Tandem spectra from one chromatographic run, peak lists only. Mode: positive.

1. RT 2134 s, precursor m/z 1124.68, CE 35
994.53   7
995.64   7
1038.69   4
1065.70   72
1066.66   100
1096.72   4
1105.70   15
1106.74   27

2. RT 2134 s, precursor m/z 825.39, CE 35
308.15   28
336.20   17
392.44   22
681.11   19
686.35   20
687.43   19
694.60   29
708.43   20
727.70   48
751.01   100
782.69   19
784.63   18
808.75   15
810.70   60

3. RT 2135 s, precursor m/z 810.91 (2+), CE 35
666.08   25
679.86   57
680.54   38
722.64   24
736.35   100
737.02   81
788.11   29
793.42   16
994.43   8
1065.51   13
1066.60   7
1164.58   33
1165.54   15
1221.57   8

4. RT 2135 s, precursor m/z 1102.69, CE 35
339.18   5
485.37   21
486.33   15
504.32   5
607.25   7
647.32   28
648.36   14
665.26   100
666.44   41
892.47   8
1043.45   14
1044.51   8
1083.58   16
1084.55   25

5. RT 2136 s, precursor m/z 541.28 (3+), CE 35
491.61   14
498.20   4
509.92   11
526.00   6
680.33   6
736.82   100
737.47   10

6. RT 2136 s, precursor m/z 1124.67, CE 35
863.49   3
994.67   6
995.62   6
1037.62   4
1038.60   4
1065.63   100
1066.62   90
1096.68   3
1105.64   24
1106.67   22

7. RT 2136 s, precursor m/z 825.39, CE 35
378.88   17
571.47   22
601.13   24
604.52   27
680.30   19
687.04   19
694.53   41
725.45   23
750.77   100
751.61   43
793.25   33
803.40   14
807.98   41
810.33   23

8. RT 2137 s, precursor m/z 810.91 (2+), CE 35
666.09   10
679.86   26
680.51   27
722.38   7
723.02   8
736.62   100
737.47   10
787.93   10
788.53   11
793.27   10
1065.48   8
1164.61   15
1165.54   9
1221.56   7

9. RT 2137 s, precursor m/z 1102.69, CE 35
339.30   9
485.37   21
486.32   20
607.32   7
608.36   7
647.28   29
648.37   25
665.30   100
666.27   85
892.44   9
1043.53   9
1044.56   19
1083.54   14
1084.60   37

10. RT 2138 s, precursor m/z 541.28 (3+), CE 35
491.52   13
497.99   5
509.87   8
525.72   5
680.28   6
736.81   100

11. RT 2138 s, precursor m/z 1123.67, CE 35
994.62   6
995.68   7
1038.63   4
1065.70   77
1066.66   100
1096.69   4
1105.64   18
1106.69   26

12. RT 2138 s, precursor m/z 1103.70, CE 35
339.21   12
485.35   11
486.39   21
487.33   15
608.30   8
648.36   23
649.41   29
665.29   31
666.35   100
667.39   78
893.54   18
972.59   8
1045.44   44
1085.59   68

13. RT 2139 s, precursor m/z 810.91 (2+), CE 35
666.09   15
679.88   26
680.55   24
722.64   17
727.78   4
736.58   100
737.46   7
788.13   21
793.56   11
1065.50   8
1164.52   17
1165.58   10
1221.62   7
1222.70   4

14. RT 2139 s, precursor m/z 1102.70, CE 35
339.15   8
485.35   21
486.28   15
607.34   7
647.37   24
648.37   14
665.36   100
666.42   50
891.47   7
892.43   11
1043.45   13
1044.50   15
1083.61   19
1084.65   29

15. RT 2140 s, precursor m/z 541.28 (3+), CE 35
491.52   15
497.93   3
509.89   8
525.79   9
680.28   6
736.78   100
737.42   10

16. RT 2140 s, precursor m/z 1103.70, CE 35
485.47   20
486.36   29
487.32   19
608.30   11
648.39   28
649.38   26
665.21   32
666.22   100
667.38   92
892.47   12
893.41   11
1044.67   12
1045.49   37
1085.63   77

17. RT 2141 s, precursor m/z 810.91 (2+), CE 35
666.11   20
680.12   74
681.12   10
722.69   19
736.36   100
737.05   76
788.23   28
793.32   12
801.76   8
994.37   7
1065.58   10
1164.57   33
1165.57   14
1221.54   10

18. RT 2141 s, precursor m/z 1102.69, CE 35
339.30   11
485.33   26
486.31   26
607.32   10
647.31   33
648.33   29
665.29   100
666.28   81
892.45   14
971.57   9
1043.54   15
1044.50   20
1083.60   15
1084.65   45

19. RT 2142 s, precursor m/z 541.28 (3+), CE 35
491.49   13
498.05   4
509.86   9
525.77   6
680.27   5
736.75   100
737.39   12

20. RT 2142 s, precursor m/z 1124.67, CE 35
994.54   4
995.67   6
1038.72   5
1065.65   55
1066.64   100
1096.69   4
1105.65   11
1106.65   24

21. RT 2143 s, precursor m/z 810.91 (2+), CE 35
665.78   8
666.50   7
680.06   44
722.34   6
723.08   7
736.60   100
737.46   7
788.16   26
793.16   8
1065.55   8
1066.47   4
1164.60   16
1165.62   8
1221.59   8

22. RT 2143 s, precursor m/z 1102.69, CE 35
339.11   9
485.31   17
486.33   30
504.26   7
607.31   8
647.33   25
648.35   28
665.33   91
666.33   100
892.39   12
971.55   7
1044.43   28
1083.74   10
1084.61   37

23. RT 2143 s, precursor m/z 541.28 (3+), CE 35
491.51   11
497.93   3
509.86   8
525.75   6
680.18   6
736.73   100
737.40   8

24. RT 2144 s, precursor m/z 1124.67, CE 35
994.57   5
995.61   8
1038.61   4
1065.62   63
1066.59   100
1096.72   5
1105.63   13
1106.66   27

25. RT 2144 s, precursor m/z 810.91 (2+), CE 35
666.13   14
680.11   48
722.63   9
727.82   6
736.59   100
737.44   8
788.09   17
788.84   4
793.18   6
994.58   4
1065.47   6
1164.49   17
1165.53   9
1221.66   6

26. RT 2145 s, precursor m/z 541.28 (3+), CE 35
491.49   16
498.22   4
509.78   11
525.87   6
680.31   6
736.79   100
737.43   11

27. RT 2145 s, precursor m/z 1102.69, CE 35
339.30   9
485.29   22
486.28   18
647.29   33
648.27   21
665.32   100
666.35   74
891.55   6
892.44   10
971.45   9
1043.56   11
1044.44   17
1083.65   18
1084.69   36

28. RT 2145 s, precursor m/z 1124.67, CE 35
994.60   6
995.68   7
1037.66   3
1038.66   5
1065.64   79
1066.64   100
1095.66   3
1096.67   4
1105.63   18
1106.64   27

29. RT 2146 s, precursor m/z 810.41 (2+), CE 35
666.07   13
680.09   51
722.61   15
727.58   4
736.63   100
737.53   10
788.11   16
793.23   7
801.87   6
1065.60   7
1066.62   4
1164.55   20
1165.53   8
1221.50   5

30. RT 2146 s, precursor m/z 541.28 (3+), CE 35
491.55   13
509.90   10
525.92   6
680.26   4
736.79   100
737.45   7

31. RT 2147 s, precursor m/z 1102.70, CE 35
339.21   9
485.29   23
486.28   22
607.39   12
608.37   8
647.35   25
648.32   27
665.33   100
666.32   95
892.47   11
893.41   8
1044.55   30
1083.70   15
1084.60   45

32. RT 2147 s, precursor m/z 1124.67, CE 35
994.61   5
995.59   6
1065.68   56
1066.64   100
1096.66   4
1105.71   12
1106.68   26

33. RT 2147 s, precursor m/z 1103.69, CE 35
485.36   15
486.29   28
487.27   12
607.73   12
647.39   13
648.30   25
649.40   23
665.21   37
666.29   100
667.36   65
893.41   18
1045.54   19
1085.03   30
1085.74   36

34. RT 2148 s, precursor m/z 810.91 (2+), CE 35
666.04   12
679.78   29
680.46   23
722.59   14
727.82   5
736.59   100
737.47   9
787.81   12
788.61   12
793.24   6
1065.54   6
1164.55   18
1165.53   9
1221.61   8

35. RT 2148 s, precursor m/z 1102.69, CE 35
485.30   20
486.35   14
504.28   6
647.30   26
648.41   9
665.32   100
666.36   34
891.37   5
892.32   8
988.41   6
1043.55   13
1044.54   9
1083.64   18
1084.66   26

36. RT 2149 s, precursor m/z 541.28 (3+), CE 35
491.51   11
497.97   4
509.81   7
525.94   7
680.24   4
736.79   100
737.40   6

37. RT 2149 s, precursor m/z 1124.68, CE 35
994.59   4
995.62   7
1038.63   3
1065.66   71
1066.61   100
1096.69   4
1105.64   16
1106.65   26

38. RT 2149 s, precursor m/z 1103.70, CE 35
485.29   12
486.31   24
487.35   15
608.35   10
647.38   19
648.31   31
649.40   19
665.31   44
666.34   100
667.31   71
893.57   13
1045.41   25
1084.89   23
1085.68   43

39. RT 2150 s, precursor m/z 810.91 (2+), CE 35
666.12   12
679.82   27
680.51   26
722.31   10
723.09   6
736.60   100
737.45   12
788.08   16
793.68   6
1065.53   7
1164.53   16
1165.57   10
1221.62   6
1222.58   5

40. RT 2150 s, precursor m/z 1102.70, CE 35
339.28   8
485.31   19
486.38   22
607.25   13
647.29   27
648.36   25
665.24   100
666.38   88
892.39   8
893.51   10
971.58   9
1044.47   25
1083.68   14
1084.72   40

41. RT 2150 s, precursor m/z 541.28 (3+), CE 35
491.52   13
509.90   8
525.80   6
680.25   5
736.84   100

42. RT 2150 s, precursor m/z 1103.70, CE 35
485.42   17
486.39   33
487.34   19
608.37   15
647.28   12
648.28   31
649.32   24
665.49   56
666.37   100
667.39   74
893.33   16
1045.55   32
1084.68   15
1085.78   71

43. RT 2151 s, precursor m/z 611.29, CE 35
195.06   13
196.06   6
236.19   7
366.30   11
369.29   10
397.32   42
398.31   98
399.27   17
437.26   13
448.27   40
449.28   100
450.28   19
578.25   31
579.30   7

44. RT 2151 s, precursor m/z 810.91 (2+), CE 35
665.85   7
666.56   5
679.90   26
680.53   22
722.66   10
736.69   100
788.17   17
793.31   5
801.79   5
994.45   5
1065.59   6
1164.49   16
1165.59   8
1221.57   7

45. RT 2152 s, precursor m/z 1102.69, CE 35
485.34   21
486.35   17
607.39   9
647.33   31
648.30   22
665.28   100
666.27   79
892.33   10
893.38   7
971.48   11
1043.43   6
1044.43   24
1083.64   15
1084.56   43

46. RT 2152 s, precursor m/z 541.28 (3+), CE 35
491.53   13
498.25   5
510.04   10
525.96   5
680.38   4
736.76   100
737.48   12

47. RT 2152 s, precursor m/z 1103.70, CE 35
485.25   13
486.27   26
487.31   15
608.36   13
647.27   11
648.33   33
649.48   23
665.21   45
666.35   100
667.37   63
1044.37   11
1045.46   22
1084.55   19
1085.65   55

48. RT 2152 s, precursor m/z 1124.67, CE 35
994.63   5
995.64   7
1038.68   4
1065.66   84
1066.66   100
1095.58   3
1096.63   5
1105.66   20
1106.68   25

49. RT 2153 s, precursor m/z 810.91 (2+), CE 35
665.76   9
666.50   7
680.09   53
722.37   6
736.59   100
737.46   10
787.91   12
788.51   11
793.24   10
1065.41   9
1164.57   17
1165.54   10
1221.50   6
1222.55   7

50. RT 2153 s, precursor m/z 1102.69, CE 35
485.33   20
486.29   19
607.38   11
608.40   8
647.31   30
648.28   16
665.29   100
666.27   65
892.45   12
893.51   8
1043.51   16
1044.54   16
1083.66   27
1084.71   27

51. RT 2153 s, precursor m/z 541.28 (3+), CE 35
491.51   10
497.96   4
509.84   8
525.91   5
680.41   5
736.73   100
737.43   8

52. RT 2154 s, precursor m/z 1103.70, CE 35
485.24   14
486.30   28
487.32   14
647.47   19
648.34   28
649.47   15
665.29   43
666.31   100
667.37   56
893.24   9
972.54   10
1045.48   17
1084.55   19
1085.64   52

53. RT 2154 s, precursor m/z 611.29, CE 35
195.14   14
196.16   7
365.21   7
366.23   11
369.29   11
397.30   43
398.29   96
399.31   15
437.22   14
448.33   43
449.28   100
450.27   18
578.32   32
579.36   8

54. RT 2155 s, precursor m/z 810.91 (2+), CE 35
666.09   19
680.10   88
681.09   13
722.70   17
727.81   7
736.37   100
737.04   77
788.05   27
793.29   12
801.68   11
1065.55   11
1164.58   27
1165.56   17
1221.71   13

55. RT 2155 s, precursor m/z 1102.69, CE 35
339.27   9
485.47   22
486.39   20
607.36   8
608.41   8
647.35   22
648.36   26
665.28   81
666.33   100
892.51   9
893.49   7
1044.39   23
1083.67   12
1084.63   42

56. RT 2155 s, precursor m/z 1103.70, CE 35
485.30   13
486.29   25
487.26   16
647.37   16
648.35   34
649.39   27
665.50   51
666.38   100
667.38   81
893.46   15
990.52   10
1045.46   21
1084.54   17
1085.62   48

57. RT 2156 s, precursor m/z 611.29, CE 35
195.12   14
365.26   6
366.26   12
369.20   10
397.38   49
398.28   90
399.40   21
436.24   7
437.24   12
448.27   42
449.26   100
450.28   25
578.35   27
579.36   11

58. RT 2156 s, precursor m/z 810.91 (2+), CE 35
666.02   12
680.09   54
681.02   5
722.71   17
736.58   100
737.46   11
788.20   16
793.71   8
801.77   5
1065.52   6
1164.59   17
1165.58   10
1221.60   5
1222.63   6

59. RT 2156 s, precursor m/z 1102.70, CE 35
339.29   10
485.34   24
486.36   19
607.30   14
647.29   29
648.39   20
665.33   100
666.37   75
891.32   7
893.32   9
1043.65   19
1044.53   18
1083.70   18
1084.62   30

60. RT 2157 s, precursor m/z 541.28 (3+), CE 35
491.47   14
509.92   13
525.93   5
680.21   7
736.73   100
737.43   13

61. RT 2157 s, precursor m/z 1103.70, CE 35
485.32   22
486.40   26
487.30   14
647.41   16
648.40   35
649.35   30
665.47   55
666.38   100
667.42   67
892.52   13
893.62   15
1045.57   25
1084.82   21
1085.68   66

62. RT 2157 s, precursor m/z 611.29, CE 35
195.15   14
236.15   7
366.25   15
369.22   10
397.29   42
398.30   91
399.31   22
436.21   8
437.21   15
448.29   40
449.26   100
450.30   23
578.39   25
579.34   13

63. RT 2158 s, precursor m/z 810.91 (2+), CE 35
666.09   11
679.87   33
680.52   29
722.63   12
727.70   7
736.55   100
737.52   11
787.83   13
788.59   13
793.44   11
1065.45   13
1164.52   19
1165.53   8
1221.51   7

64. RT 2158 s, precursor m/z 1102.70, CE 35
339.23   8
485.39   21
486.30   20
607.33   8
647.35   27
648.26   18
665.29   100
666.37   69
892.30   10
893.30   5
1043.71   9
1044.60   16
1083.62   14
1084.71   36

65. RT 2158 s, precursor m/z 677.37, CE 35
424.41   23
545.54   84
569.70   100
614.31   85
649.63   17
668.30   81

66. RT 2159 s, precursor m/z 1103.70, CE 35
486.21   29
487.32   24
647.27   17
648.31   35
649.39   27
665.30   40
666.28   100
667.39   98
893.54   18
894.34   18
1044.38   13
1045.41   29
1085.14   14
1085.76   55

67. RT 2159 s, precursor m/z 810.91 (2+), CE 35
665.80   7
680.09   40
722.62   11
727.81   6
736.61   100
737.48   10
788.16   19
788.99   5
793.24   5
801.67   5
1065.61   8
1164.53   17
1165.62   11
1221.66   6

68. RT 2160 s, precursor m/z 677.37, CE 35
521.40   98
575.64   35
578.55   39
613.48   100
645.36   76
659.03   88

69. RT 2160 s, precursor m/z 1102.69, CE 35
485.28   18
486.31   17
504.28   6
607.33   14
608.44   6
647.28   30
648.30   19
665.29   100
666.37   60
892.37   12
1043.53   17
1044.46   13
1083.55   18
1084.54   32

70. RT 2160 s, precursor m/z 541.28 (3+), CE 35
456.26   3
491.59   18
509.79   5
510.52   3
525.27   4
526.03   5
583.33   6
680.27   5
736.74   100
737.43   39

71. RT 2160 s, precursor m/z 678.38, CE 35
301.85   21
414.44   53
439.29   14
467.28   11
537.48   100
547.37   31
600.24   6
660.99   8

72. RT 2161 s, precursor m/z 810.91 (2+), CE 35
665.89   11
680.11   80
722.46   13
723.09   9
736.42   100
737.02   74
788.15   27
793.19   10
994.43   7
1065.50   9
1066.50   6
1164.48   20
1165.51   18
1221.60   13

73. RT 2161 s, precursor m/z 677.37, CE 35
408.24   57
465.23   100
589.35   16
607.55   19
616.43   30
620.48   53
659.27   40

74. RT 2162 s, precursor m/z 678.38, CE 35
265.25   19
337.30   41
419.65   19
457.40   55
468.80   40
488.65   37
520.49   47
537.65   67
547.15   52
559.51   32
622.51   61
627.82   100
661.55   72

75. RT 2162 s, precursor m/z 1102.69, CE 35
485.34   23
486.25   17
607.31   10
647.38   31
648.28   13
665.28   100
666.29   49
891.37   7
892.38   12
971.50   8
1043.50   12
1044.53   10
1083.57   23
1084.62   28

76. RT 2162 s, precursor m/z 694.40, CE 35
282.30   24
330.86   72
462.19   34
596.71   14
601.71   89
620.42   61
676.33   47
677.62   100

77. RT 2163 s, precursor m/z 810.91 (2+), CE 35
666.08   14
680.04   47
680.88   5
722.35   9
723.09   7
736.58   100
737.43   11
788.07   19
793.82   6
1065.41   8
1164.55   18
1165.55   9
1221.58   8
1222.69   5

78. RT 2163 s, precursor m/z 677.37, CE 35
396.31   21
570.09   15
596.58   100

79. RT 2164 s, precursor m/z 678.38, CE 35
241.29   69
359.39   39
440.36   44
519.56   72
537.39   100
652.57   85
660.22   12

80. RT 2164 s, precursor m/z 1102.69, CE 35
339.15   10
485.30   24
486.30   25
607.32   11
608.35   11
647.33   28
648.31   26
665.31   100
666.32   90
892.47   10
1043.43   13
1044.49   20
1083.67   20
1084.62   43

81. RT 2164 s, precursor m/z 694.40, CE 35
425.68   24
522.54   56
526.50   100
677.45   38

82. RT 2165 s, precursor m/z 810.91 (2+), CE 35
666.03   14
680.07   47
680.93   7
722.55   11
736.59   100
737.44   11
788.15   15
793.55   8
994.41   7
1065.49   7
1066.51   5
1164.57   16
1165.55   9
1221.60   9

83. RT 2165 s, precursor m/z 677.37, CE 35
276.89   40
347.66   8
465.04   58
563.51   29
618.63   28
659.43   100
663.13   40

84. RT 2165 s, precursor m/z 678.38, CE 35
289.40   21
293.91   44
379.37   42
420.11   76
431.13   45
482.50   66
519.49   83
536.10   49
537.36   100
555.06   38
590.10   46
634.48   51
659.19   41

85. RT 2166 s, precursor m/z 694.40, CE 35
280.44   14
393.43   35
395.21   21
399.17   33
420.52   14
493.61   46
584.30   8
596.66   10
613.54   27
657.28   42
676.65   100
680.59   31
694.79   38

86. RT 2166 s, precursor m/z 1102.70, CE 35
339.29   11
485.42   12
486.40   20
607.49   11
608.39   11
647.33   28
648.28   27
665.24   79
666.37   100
892.53   13
893.39   7
1044.46   24
1083.86   9
1084.59   47

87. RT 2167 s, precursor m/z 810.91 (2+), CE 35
665.80   8
666.44   6
680.16   51
722.35   7
723.07   9
727.60   5
736.57   100
737.54   17
788.19   17
793.25   9
1065.48   7
1164.53   16
1165.57   10
1221.66   7

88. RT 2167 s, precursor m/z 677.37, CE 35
454.48   28
621.43   19
661.38   100

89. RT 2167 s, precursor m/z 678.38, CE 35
218.41   27
337.63   11
512.69   74
537.55   100
569.52   31
580.81   21
660.59   79

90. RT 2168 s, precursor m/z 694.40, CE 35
273.53   53
459.29   34
461.16   53
499.50   50
532.25   35
595.66   74
596.49   100
609.32   41
619.98   53
630.01   99
648.11   39
650.43   44
675.44   71
676.40   61

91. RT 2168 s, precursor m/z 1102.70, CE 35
485.31   22
486.23   21
607.30   9
647.33   28
648.41   26
665.28   100
666.29   85
891.51   9
892.44   12
971.57   6
1043.51   11
1044.51   20
1083.77   20
1084.62   41

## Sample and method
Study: Comparison of leaf metabolites among spinach varieties 2
